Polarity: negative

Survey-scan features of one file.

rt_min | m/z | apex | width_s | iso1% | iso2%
2.52 | 143.898 | 1.6e1 | 11 | - | -
2.55 | 463.051 | 1.5e3 | 4 | - | -
2.55 | 479.046 | 1.1e3 | 4 | - | -
2.55 | 477.032 | 8.7e2 | 5 | 29 | -
2.55 | 461.037 | 1.2e2 | 4 | - | -
2.55 | 493.029 | 9.8e1 | 8 | - | -
2.55 | 495.040 | 6.0e1 | 6 | - | -
2.57 | 532.963 | 3.0e1 | 5 | - | -
2.65 | 143.901 | 1.9e1 | 8 | - | -
2.70 | 146.902 | 3.1e1 | 15 | - | -
2.74 | 247.939 | 2.0e1 | 12 | - | -
2.75 | 159.895 | 5.9e1 | 47 | - | -
2.75 | 302.795 | 2.4e1 | 6 | - | -
2.75 | 305.786 | 2.0e1 | 14 | - | -
2.77 | 250.949 | 3.4e1 | 16 | - | -
2.77 | 145.901 | 1.5e1 | 12 | - | -
2.81 | 156.898 | 5.0e1 | 9 | - | -
2.81 | 140.902 | 2.2e1 | 26 | - | -
2.81 | 308.791 | 1.7e1 | 9 | - | -
2.82 | 479.096 | 2.4e2 | 3 | - | -
2.91 | 164.897 | 4.3e1 | 117 | - | -
2.92 | 246.942 | 3.2e1 | 33 | - | -
2.94 | 307.794 | 1.9e1 | 11 | - | -
3.01 | 305.789 | 2.5e1 | 12 | - | -
3.01 | 300.794 | 1.7e1 | 12 | - | -
3.03 | 306.083 | 1.1e2 | 4 | - | -
3.03 | 250.948 | 2.8e1 | 10 | - | -
3.03 | 302.793 | 2.3e1 | 16 | - | -
3.08 | 304.789 | 2.3e1 | 4 | - | -
3.11 | 323.137 | 3.1e2 | 6 | - | -
3.11 | 143.902 | 1.8e1 | 14 | - | -
3.13 | 306.793 | 2.2e1 | 19 | - | -
3.13 | 247.939 | 1.8e1 | 9 | - | -
3.16 | 285.062 | 7.8e2 | 4 | - | -
3.16 | 286.070 | 1.6e2 | 5 | - | -
3.16 | 386.995 | 9.2e1 | 6 | - | -
3.16 | 203.085 | 8.0e1 | 3 | - | -
3.28 | 144.900 | 2.4e1 | 10 | - | -
3.28 | 137.012 | 2.1e1 | 9 | - | -
3.32 | 164.897 | 4.7e1 | 100 | - | -
